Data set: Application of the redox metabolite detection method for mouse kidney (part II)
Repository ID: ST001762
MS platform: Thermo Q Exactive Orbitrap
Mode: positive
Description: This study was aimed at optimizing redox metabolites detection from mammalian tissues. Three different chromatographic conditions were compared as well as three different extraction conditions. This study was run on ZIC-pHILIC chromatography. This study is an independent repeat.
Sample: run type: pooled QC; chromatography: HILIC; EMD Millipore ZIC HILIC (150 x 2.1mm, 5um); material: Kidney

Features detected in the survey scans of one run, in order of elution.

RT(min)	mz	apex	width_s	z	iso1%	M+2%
10.16	138.055	3.6e5	17	-	-	-
10.16	277.116	2.8e5	15	-	-	-
10.16	322.066	2.8e5	13	-	-	-
10.16	405.010	2.5e5	13	-	-	-
10.16	228.071	2.3e5	27	-	-	-
10.16	337.040	2.2e5	15	-	-	-
10.16	625.116	1.9e5	13	-	-	-
10.16	422.036	1.6e5	17	-	-	-
10.16	373.173	1.4e5	13	-	-	-
10.16	320.109	1.4e5	17	-	-	-
10.16	319.161	1.3e5	9	-	-	-
10.16	342.213	1.3e5	13	-	-	-
10.16	168.065	1.2e5	13	-	-	-
10.16	273.156	1.2e5	13	-	-	-
10.16	426.047	1.2e5	26	-	-	-
10.16	350.156	1.1e5	13	-	-	-
10.16	259.092	1.0e5	9	-	-	-
10.16	792.589	9.2e4	18	-	-	-
10.16	375.151	8.1e4	11	-	-	-
10.19	298.052	8.4e5	22	1	10	11
10.19	165.087	5.3e5	9	-	-	-
10.19	188.055	4.1e5	13	-	-	-
10.19	260.114	3.7e5	9	-	-	-
10.19	142.050	2.3e5	15	-	-	-
10.19	615.155	2.2e5	15	-	-	-
10.19	314.074	1.7e5	9	-	-	-
10.19	242.078	1.6e5	13	-	-	-
10.19	227.064	1.3e5	15	-	-	-
10.19	288.119	1.3e5	22	-	-	-
10.19	114.066	1.1e5	11	-	-	-
10.19	126.055	8.6e4	14	-	-	-
10.19	322.124	8.0e4	11	-	-	-
10.19	347.192	7.7e4	9	-	-	-
10.19	144.138	6.9e4	19	-	-	-
10.23	511.097	6.1e5	15	1	14	-
10.23	288.155	4.3e5	15	-	-	-
10.23	428.176	3.7e5	17	-	-	-
10.23	305.145	2.7e5	15	-	-	-
10.23	298.101	2.3e5	6	-	-	-
10.23	652.052	2.2e5	15	-	-	-
10.23	324.059	2.0e5	13	-	-	-
10.23	248.124	1.9e5	15	-	-	-
10.23	333.202	1.6e5	11	-	-	-
10.23	171.005	1.6e5	13	-	-	-
10.23	360.061	1.4e5	13	-	-	-
10.23	228.018	1.2e5	19	-	-	-
10.23	264.039	1.1e5	11	-	-	-
10.23	421.166	9.2e4	9	-	-	-
10.23	434.335	8.1e4	17	-	-	-
10.26	191.066	1.0e6	15	-	-	-
10.26	256.094	9.2e5	37	1	10	-
10.26	357.122	6.6e5	19	1	14	-
10.26	282.118	4.5e5	15	-	-	-
10.26	233.026	4.4e5	19	-	-	-
10.26	450.158	3.6e5	15	-	-	-
10.26	357.081	3.0e5	13	-	-	-
10.26	260.053	2.8e5	15	-	-	-
10.26	304.107	1.9e5	17	-	-	-
10.26	330.202	1.7e5	15	-	-	-
10.26	385.146	1.5e5	13	-	-	-
10.26	271.128	1.4e5	13	-	-	-
10.26	236.998	1.3e5	15	-	-	-
10.26	281.116	1.3e5	11	-	-	-
10.26	510.048	1.2e5	19	-	-	-
10.26	329.181	1.0e5	13	-	-	-
10.26	172.072	1.0e5	19	-	-	-
10.26	303.112	9.8e4	11	-	-	-
10.26	274.176	9.3e4	11	-	-	-
10.26	320.145	8.5e4	13	-	-	-
10.26	451.008	8.4e4	9	-	-	-
10.26	215.016	6.9e4	9	-	-	-
10.26	277.150	6.6e4	9	-	-	-
10.30	484.111	4.9e5	15	1	20	-
10.30	303.166	4.6e5	15	-	-	-
10.30	255.008	2.8e5	22	-	-	-
10.30	376.171	2.0e5	13	-	-	-
10.30	371.229	2.0e5	15	-	-	-
10.30	664.172	1.9e5	11	-	-	-
10.30	210.196	1.9e5	95	-	-	-
10.30	375.224	1.9e5	13	-	-	-
10.30	277.046	1.9e5	11	-	-	-
10.30	332.156	1.8e5	11	-	-	-
10.30	276.155	1.8e5	13	-	-	-
10.30	295.150	1.5e5	17	-	-	-
10.30	367.121	1.3e5	11	-	-	-
10.30	436.342	1.1e5	65	-	-	-
10.30	174.998	1.1e5	11	-	-	-
10.30	263.160	1.1e5	24	-	-	-
10.30	139.112	9.3e4	11	-	-	-
10.30	568.185	9.2e4	15	-	-	-
10.30	610.184	7.9e4	9	-	-	-
10.30	151.096	7.6e4	9	-	-	-
10.34	175.082	9.3e5	17	-	-	-
10.34	126.103	8.5e5	26	-	-	-
10.34	231.097	8.5e5	20	1	11	-
10.34	146.165	6.3e5	17	-	-	-
10.34	451.240	4.0e5	15	-	-	-
10.34	365.105	3.5e5	28	-	-	-
10.34	206.113	3.4e5	15	-	-	-
10.34	318.129	3.2e5	19	-	-	-
10.34	284.196	3.0e5	89	-	-	-
10.34	300.166	2.2e5	15	-	-	-
10.34	241.118	2.1e5	11	-	-	-
10.34	180.087	2.0e5	22	-	-	-
10.34	217.191	1.9e5	17	-	-	-
10.34	267.133	1.9e5	13	-	-	-
10.34	237.108	1.8e5	45	-	-	-
10.34	286.095	1.4e5	20	-	-	-
10.34	231.011	1.4e5	13	-	-	-
10.34	213.048	1.3e5	13	-	-	-
10.34	332.193	1.3e5	11	-	-	-
10.34	234.077	1.3e5	17	-	-	-
10.34	156.987	1.2e5	15	-	-	-
10.34	301.150	1.2e5	11	-	-	-
10.34	170.012	1.0e5	11	-	-	-
10.34	328.011	9.9e4	35	-	-	-
10.34	239.149	9.6e4	17	-	-	-
10.34	232.042	8.6e4	15	-	-	-
10.34	387.152	8.3e4	11	-	-	-
10.34	128.070	8.0e4	28	-	-	-
10.34	162.099	7.3e4	37	-	-	-
10.34	248.160	7.1e4	9	-	-	-
10.37	697.102	5.1e5	11	-	-	-
10.37	263.013	3.9e5	11	-	-	-
10.37	527.159	3.2e5	22	-	-	-
10.37	719.083	2.5e5	9	-	-	-
10.37	358.208	2.3e5	22	-	-	-
10.37	291.155	2.2e5	15	-	-	-
10.37	290.084	2.2e5	13	-	-	-
10.37	427.031	2.2e5	15	-	-	-
10.37	393.018	2.1e5	9	-	-	-
10.37	275.171	2.0e5	11	-	-	-
10.37	324.192	2.0e5	13	-	-	-
10.37	271.140	1.9e5	15	-	-	-
10.37	231.026	1.5e5	17	-	-	-
10.37	439.142	1.3e5	13	-	-	-
10.37	278.987	1.1e5	9	-	-	-
10.37	369.213	1.0e5	9	-	-	-
10.37	325.143	8.2e4	30	-	-	-
10.37	157.080	8.1e4	11	-	-	-
10.37	128.107	7.6e4	30	-	-	-
10.37	186.149	7.5e4	13	-	-	-
10.37	106.050	7.5e4	15	-	-	-
10.37	252.159	7.3e4	9	-	-	-
10.37	314.134	7.1e4	11	-	-	-
10.41	283.140	1.1e6	11	-	-	-
10.41	321.129	6.8e5	17	1	16	-
10.41	337.160	5.5e5	15	-	-	-
10.41	332.145	2.6e5	17	-	-	-
10.41	287.135	2.4e5	13	-	-	-
10.41	233.042	2.1e5	15	-	-	-
10.41	298.176	1.7e5	15	-	-	-
10.41	387.010	1.6e5	13	-	-	-
10.41	233.067	9.1e4	11	-	-	-
10.41	171.100	7.6e4	33	-	-	-
10.45	512.056	4.8e5	11	-	-	-
10.45	309.165	3.7e5	13	-	-	-
10.45	394.112	3.2e5	15	-	-	-
10.45	280.092	3.1e5	9	-	-	-
10.45	257.124	1.8e5	9	-	-	-
10.45	138.049	1.7e5	15	-	-	-
10.45	437.203	1.7e5	9	-	-	-
10.45	274.103	1.5e5	17	-	-	-
10.45	348.141	1.3e5	13	-	-	-
10.45	236.124	1.2e5	13	-	-	-
10.45	125.000	1.1e5	9	-	-	-
10.45	398.156	1.1e5	9	-	-	-
10.45	427.219	9.3e4	13	-	-	-
10.45	248.053	6.8e4	15	-	-	-
10.45	337.088	6.7e4	11	-	-	-
10.48	165.087	8.7e5	9	-	-	-
10.48	126.022	7.4e5	11	-	-	-
10.48	349.135	5.3e5	24	1	16	-
10.48	204.123	3.7e5	11	-	-	-
10.48	114.066	3.4e5	9	-	-	-
10.48	272.089	3.0e5	17	-	-	-
10.48	298.096	3.0e5	11	-	-	-
10.48	631.093	2.9e5	9	-	-	-
10.48	362.156	2.7e5	17	-	-	-
10.48	133.080	2.7e5	9	-	-	-
10.48	248.087	2.6e5	26	-	-	-
10.48	160.133	2.6e5	9	-	-	-
10.48	258.124	2.3e5	9	-	-	-
10.48	352.114	2.1e5	17	-	-	-
10.48	292.114	1.9e5	17	-	-	-
10.48	176.164	1.9e5	26	-	-	-
10.48	279.101	1.8e5	116	-	-	-
10.48	383.105	1.7e5	13	-	-	-
10.48	185.990	1.6e5	22	-	-	-
10.48	332.561	1.6e5	11	-	-	-
10.48	305.134	1.5e5	9	-	-	-
10.48	353.207	1.4e5	13	-	-	-
10.48	421.335	1.3e5	56	-	-	-
10.48	447.347	1.2e5	58	-	-	-
10.48	253.008	1.1e5	20	-	-	-
10.48	372.213	1.1e5	13	-	-	-
10.48	414.161	1.1e5	9	-	-	-
10.48	184.181	1.0e5	17	-	-	-
10.48	284.160	1.0e5	15	-	-	-
10.48	296.097	9.6e4	9	-	-	-
10.48	302.171	9.6e4	20	-	-	-
10.48	610.184	9.5e4	22	-	-	-
10.48	150.112	9.3e4	61	-	-	-
10.48	319.186	9.0e4	15	-	-	-
10.48	230.042	8.8e4	11	-	-	-
10.48	374.062	7.8e4	11	-	-	-
10.48	132.102	7.4e4	30	-	-	-
10.48	251.000	7.1e4	9	-	-	-
10.48	100.076	6.7e4	9	-	-	-
10.52	278.098	4.1e5	13	-	-	-
10.52	220.003	3.2e5	17	-	-	-
10.52	221.077	3.2e5	15	-	-	-
10.52	516.426	2.7e5	169	-	-	-
10.52	238.038	1.7e5	17	-	-	-
10.52	179.982	1.4e5	15	-	-	-
10.52	407.269	1.2e5	80	-	-	-
10.52	142.020	1.1e5	13	-	-	-
10.52	213.016	9.7e4	15	-	-	-
10.55	446.046	4.5e5	13	-	-	-
10.55	565.083	2.3e5	11	-	-	-
10.55	372.046	1.8e5	11	-	-	-
10.55	120.966	1.7e5	22	-	-	-
10.55	667.122	1.7e5	13	-	-	-
10.55	343.012	1.3e5	15	-	-	-
10.55	475.095	1.2e5	13	-	-	-
10.55	504.172	1.1e5	11	-	-	-
10.55	253.103	1.0e5	17	-	-	-
10.55	746.554	9.6e4	4	-	-	-
10.55	444.960	9.6e4	13	-	-	-
10.55	276.084	8.9e4	9	-	-	-
10.55	569.056	7.7e4	11	-	-	-
10.59	246.108	6.8e5	19	1	11	-
10.59	286.176	6.1e5	15	1	16	-
10.59	271.105	4.8e5	15	-	-	-
10.59	232.140	4.2e5	19	-	-	-
10.59	422.978	2.5e5	13	-	-	-
10.59	545.987	1.9e5	13	-	-	-
10.59	177.958	1.6e5	17	-	-	-
10.59	311.164	1.2e5	43	-	-	-
10.59	142.032	1.1e5	11	-	-	-
10.59	195.968	9.5e4	19	-	-	-
10.59	186.149	9.2e4	41	-	-	-
10.59	532.187	9.1e4	9	-	-	-
10.59	468.029	8.8e4	11	-	-	-
10.59	159.149	8.7e4	17	-	-	-
10.59	208.045	8.5e4	28	-	-	-
10.59	143.023	7.6e4	11	-	-	-
10.59	375.927	6.7e4	9	-	-	-
10.63	261.155	5.7e5	19	1	13	-
10.63	176.961	5.1e5	19	-	-	-
10.63	243.026	5.0e5	35	-	-	-
10.63	402.056	3.9e5	13	-	-	-
10.63	384.150	3.6e5	17	1	22	-
10.63	325.160	2.8e5	26	-	-	-
10.63	284.121	2.3e5	19	-	-	-
10.63	299.970	2.2e5	15	-	-	-
10.63	465.078	1.7e5	15	-	-	-
10.63	347.229	1.6e5	17	-	-	-
10.63	379.936	1.4e5	11	-	-	-
10.63	145.049	1.3e5	19	-	-	-
10.63	502.944	1.3e5	9	-	-	-
10.63	300.038	1.3e5	35	-	-	-
10.63	136.931	1.1e5	17	-	-	-
10.63	235.169	1.1e5	58	-	-	-
10.63	218.984	1.0e5	13	-	-	-
10.63	424.986	9.6e4	13	-	-	-
10.63	200.032	8.6e4	11	-	-	-
10.63	275.934	8.4e4	13	-	-	-
10.63	139.112	8.1e4	17	-	-	-
10.63	234.144	8.0e4	11	-	-	-
10.63	314.123	7.4e4	9	-	-	-
10.63	350.072	7.3e4	13	-	-	-
10.63	376.146	7.0e4	9	-	-	-
10.66	434.142	4.1e5	13	-	-	-
10.66	212.032	2.2e5	13	-	-	-
10.66	283.967	2.0e5	19	-	-	-
10.66	109.028	2.0e5	13	-	-	-
10.66	305.109	1.8e5	13	-	-	-
10.66	347.072	1.7e5	17	-	-	-
10.66	353.065	1.6e5	13	-	-	-
10.66	170.021	1.6e5	13	-	-	-
10.66	306.094	1.5e5	11	-	-	-
10.66	473.904	1.4e5	15	-	-	-
10.66	401.918	1.4e5	15	-	-	-
10.66	424.038	1.1e5	11	-	-	-
10.66	321.951	1.0e5	19	-	-	-
10.66	537.166	1.0e5	39	-	-	-
10.66	256.927	1.0e5	11	-	-	-
10.66	336.057	1.0e5	9	-	-	-
10.66	209.059	9.8e4	13	-	-	-
10.66	203.006	8.1e4	13	-	-	-
10.66	260.052	7.7e4	11	-	-	-
10.66	282.221	7.6e4	13	-	-	-
10.66	322.113	7.3e4	13	-	-	-
10.66	414.884	7.1e4	13	-	-	-
10.70	283.019	3.1e5	17	-	-	-
10.70	263.052	2.1e5	15	-	-	-
10.70	303.118	1.9e5	22	-	-	-
10.70	353.155	1.4e5	9	-	-	-
10.70	278.063	1.1e5	15	-	-	-
10.70	517.429	7.0e4	19	-	-	-
10.70	207.005	6.8e4	9	-	-	-
10.73	335.074	4.9e5	15	-	-	-
10.73	444.067	1.6e5	13	-	-	-
10.73	430.862	1.4e5	19	-	-	-
10.73	290.086	1.3e5	13	-	-	-
10.73	271.069	9.2e4	9	-	-	-
10.73	735.572	7.4e4	28	-	-	-
10.73	267.133	7.2e4	13	-	-	-
10.77	631.150	1.1e6	15	1	25	-
10.77	333.176	3.9e5	17	-	-	-
10.77	295.059	2.6e5	17	-	-	-
10.77	887.126	2.0e5	15	-	-	-
10.77	653.131	1.6e5	11	-	-	-
10.77	261.037	1.5e5	26	-	-	-
10.77	312.116	1.5e5	11	-	-	-
10.77	290.170	1.2e5	30	-	-	-
10.77	339.103	1.0e5	19	-	-	-
10.77	512.949	9.9e4	9	-	-	-
10.81	223.074	9.7e5	17	1	9	13
10.81	309.129	7.8e5	11	-	-	-
10.81	165.087	7.7e5	11	-	-	-
10.81	230.095	7.3e5	17	-	-	-
10.81	383.229	6.2e5	17	1	26	-
10.81	134.045	5.1e5	17	-	-	-
10.81	342.139	3.6e5	9	-	-	-
10.81	249.108	2.8e5	11	-	-	-
10.81	278.087	2.4e5	17	-	-	-
10.81	289.175	2.4e5	11	-	-	-
10.81	177.039	2.0e5	30	-	-	-
10.81	206.066	1.9e5	26	-	-	-
10.81	233.113	1.7e5	11	-	-	-
10.81	304.150	1.7e5	13	-	-	-
10.81	204.044	1.5e5	15	-	-	-
10.81	292.102	1.5e5	9	-	-	-
10.81	296.097	1.4e5	13	-	-	-
10.81	163.116	1.4e5	17	-	-	-
10.81	304.186	1.3e5	15	-	-	-
10.81	130.086	1.3e5	30	-	-	-
10.81	261.071	1.1e5	19	-	-	-
10.81	528.187	1.1e5	11	-	-	-
10.81	125.000	1.0e5	19	-	-	-
10.81	414.971	9.5e4	19	-	-	-
10.81	149.117	8.7e4	26	-	-	-
10.81	318.202	7.6e4	11	-	-	-
10.81	157.134	7.4e4	26	-	-	-
10.81	143.107	6.9e4	19	-	-	-
10.84	260.160	1.0e6	15	-	-	-
10.84	162.076	1.0e6	22	-	-	-
10.84	219.005	6.6e5	13	-	-	-
10.84	273.037	5.9e5	15	-	-	-
10.84	216.063	5.3e5	17	-	-	-
10.84	339.140	4.8e5	19	-	-	-
10.84	522.203	4.3e5	19	1	23	-
10.84	263.123	4.1e5	26	-	-	-
10.84	226.128	4.0e5	26	-	-	-
10.84	527.158	3.9e5	17	-	-	-
10.84	377.112	3.5e5	13	-	-	-
10.84	268.048	3.4e5	17	-	-	-
10.84	114.066	3.4e5	15	-	-	-
10.84	220.081	3.1e5	19	-	-	-
10.84	84.044	2.4e5	17	-	-	-
10.84	90.055	2.1e5	19	-	-	-
10.84	346.041	2.0e5	19	-	-	-
10.84	336.087	1.9e5	22	-	-	-
10.84	378.116	1.9e5	13	-	-	-
10.84	362.083	1.9e5	17	-	-	-
10.84	295.113	1.7e5	9	-	-	-
10.84	238.092	1.7e5	13	-	-	-
10.84	297.144	1.6e5	17	-	-	-
10.84	112.050	1.6e5	28	-	-	-
10.84	360.140	1.6e5	17	-	-	-
10.84	321.093	1.5e5	19	-	-	-
10.84	813.966	1.4e5	9	-	-	-
10.84	106.050	1.4e5	19	-	-	-
10.84	332.561	1.3e5	15	-	-	-
10.84	279.071	1.2e5	19	-	-	-
10.84	257.077	1.0e5	22	-	-	-
10.84	330.079	9.9e4	13	-	-	-
10.84	293.098	8.7e4	26	-	-	-
10.84	144.102	8.5e4	11	-	-	-
10.84	278.994	7.8e4	9	-	-	-
10.84	84.081	6.7e4	9	-	-	-
10.88	561.193	7.7e5	15	1	28	-
10.88	237.016	5.5e5	15	-	-	-
10.88	275.171	5.3e5	17	-	-	-
10.88	348.140	5.0e5	15	-	-	-
10.88	313.029	3.4e5	15	-	-	-
10.88	340.088	2.0e5	17	-	-	-
10.88	279.154	1.8e5	17	-	-	-
10.88	814.239	1.7e5	11	-	-	-
10.88	235.128	1.3e5	9	-	-	-
10.88	310.176	9.6e4	13	-	-	-
10.88	432.067	7.0e4	11	-	-	-
10.91	300.074	9.2e5	15	1	10	16
10.91	233.149	6.3e5	15	-	-	-
10.91	219.026	5.0e5	15	-	-	-
10.91	948.215	4.7e5	15	2	61	-
10.91	453.198	4.6e5	13	-	-	-
10.91	948.464	4.0e5	17	-	-	-
